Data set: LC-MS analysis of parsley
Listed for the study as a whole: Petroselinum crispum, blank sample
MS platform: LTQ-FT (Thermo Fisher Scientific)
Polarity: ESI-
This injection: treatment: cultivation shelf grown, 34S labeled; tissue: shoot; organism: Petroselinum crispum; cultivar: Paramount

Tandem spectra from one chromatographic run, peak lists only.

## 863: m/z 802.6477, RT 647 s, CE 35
mass_to_charge = [464.334, 548.451, 549.451, 550.455, 632.487, 633.788, 634.555, 716.270, 717.810, 718.508];
y = [21, 25, 8, 57, 39, 14, 64, 21, 42, 100];

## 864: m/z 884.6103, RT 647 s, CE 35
mass_to_charge = [464.405, 548.498, 632.056, 632.683, 716.374, 799.777, 800.404];
y = [6, 20, 10, 19, 71, 18, 100];

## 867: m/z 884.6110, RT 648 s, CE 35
mass_to_charge = [548.541, 632.461, 716.508, 800.358];
y = [5, 13, 47, 100];

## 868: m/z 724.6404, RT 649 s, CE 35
mass_to_charge = [556.565, 586.940, 640.719];
y = [12, 8, 100];

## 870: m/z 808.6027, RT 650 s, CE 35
mass_to_charge = [556.527, 632.623, 639.941, 640.618, 724.401];
y = [8, 6, 4, 39, 100];

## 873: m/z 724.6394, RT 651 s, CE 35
mass_to_charge = [586.745, 588.777, 640.065, 640.683];
y = [43, 13, 12, 100];

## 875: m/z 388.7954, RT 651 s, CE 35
mass_to_charge = [304.865];
y = [100];

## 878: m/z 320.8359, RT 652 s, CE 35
mass_to_charge = [236.935, 274.926];
y = [13, 100];

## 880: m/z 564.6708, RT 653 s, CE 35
mass_to_charge = [480.715];
y = [100];

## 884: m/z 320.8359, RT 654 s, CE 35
mass_to_charge = [236.864, 274.836];
y = [13, 100];

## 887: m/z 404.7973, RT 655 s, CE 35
mass_to_charge = [258.821, 265.170, 267.004, 282.955, 300.877, 314.894, 358.675, 386.818];
y = [11, 70, 100, 19, 7, 8, 63, 17];

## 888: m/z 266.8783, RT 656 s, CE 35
mass_to_charge = [182.825, 220.850];
y = [100, 47];

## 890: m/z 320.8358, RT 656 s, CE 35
mass_to_charge = [236.924, 274.843];
y = [15, 100];

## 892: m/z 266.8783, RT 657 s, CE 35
mass_to_charge = [182.913, 220.903];
y = [100, 49];

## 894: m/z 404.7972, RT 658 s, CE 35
mass_to_charge = [220.870, 265.006, 266.897, 321.083];
y = [8, 100, 92, 32];

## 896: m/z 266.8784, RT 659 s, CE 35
mass_to_charge = [182.842, 220.917];
y = [100, 52];

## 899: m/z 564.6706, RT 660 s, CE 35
mass_to_charge = [480.783];
y = [100];

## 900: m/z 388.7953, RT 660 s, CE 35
mass_to_charge = [304.818];
y = [100];

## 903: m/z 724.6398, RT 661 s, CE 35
mass_to_charge = [556.600, 639.882, 640.515];
y = [23, 10, 100];

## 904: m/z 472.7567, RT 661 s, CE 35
mass_to_charge = [304.942, 388.695];
y = [5, 100];

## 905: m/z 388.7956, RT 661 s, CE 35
mass_to_charge = [304.902];
y = [100];

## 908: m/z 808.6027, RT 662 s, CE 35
mass_to_charge = [556.599, 640.540, 723.819, 724.534];
y = [13, 56, 13, 100];

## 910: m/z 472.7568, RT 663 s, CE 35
mass_to_charge = [304.911, 388.699];
y = [5, 100];

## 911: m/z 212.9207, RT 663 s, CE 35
mass_to_charge = [128.834];
y = [100];

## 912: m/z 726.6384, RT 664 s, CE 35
mass_to_charge = [558.714, 640.420, 642.559];
y = [14, 33, 100];

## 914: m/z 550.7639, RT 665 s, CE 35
mass_to_charge = [380.072, 380.689, 426.904, 464.686, 466.373, 467.036];
y = [6, 8, 5, 6, 100, 49];

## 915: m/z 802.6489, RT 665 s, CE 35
mass_to_charge = [464.566, 466.731, 548.416, 550.257, 550.860, 611.045, 632.079, 634.556, 636.273, 715.681, 716.564, 718.309];
y = [9, 6, 9, 22, 7, 5, 7, 53, 7, 7, 5, 100];

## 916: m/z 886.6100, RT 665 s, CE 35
mass_to_charge = [464.551, 550.438, 632.293, 634.445, 650.922, 659.386, 706.517, 715.793, 717.873, 718.546, 800.411, 801.846, 802.531, 837.967, 840.268];
y = [9, 26, 14, 27, 5, 6, 5, 14, 12, 71, 26, 67, 100, 5, 11];

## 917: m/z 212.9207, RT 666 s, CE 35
mass_to_charge = [128.862];
y = [100];

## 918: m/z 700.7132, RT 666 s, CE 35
mass_to_charge = [380.815, 448.404, 520.933, 532.488, 535.069, 537.876, 538.728, 564.791, 581.171, 616.492];
y = [12, 14, 6, 82, 11, 6, 5, 17, 5, 100];
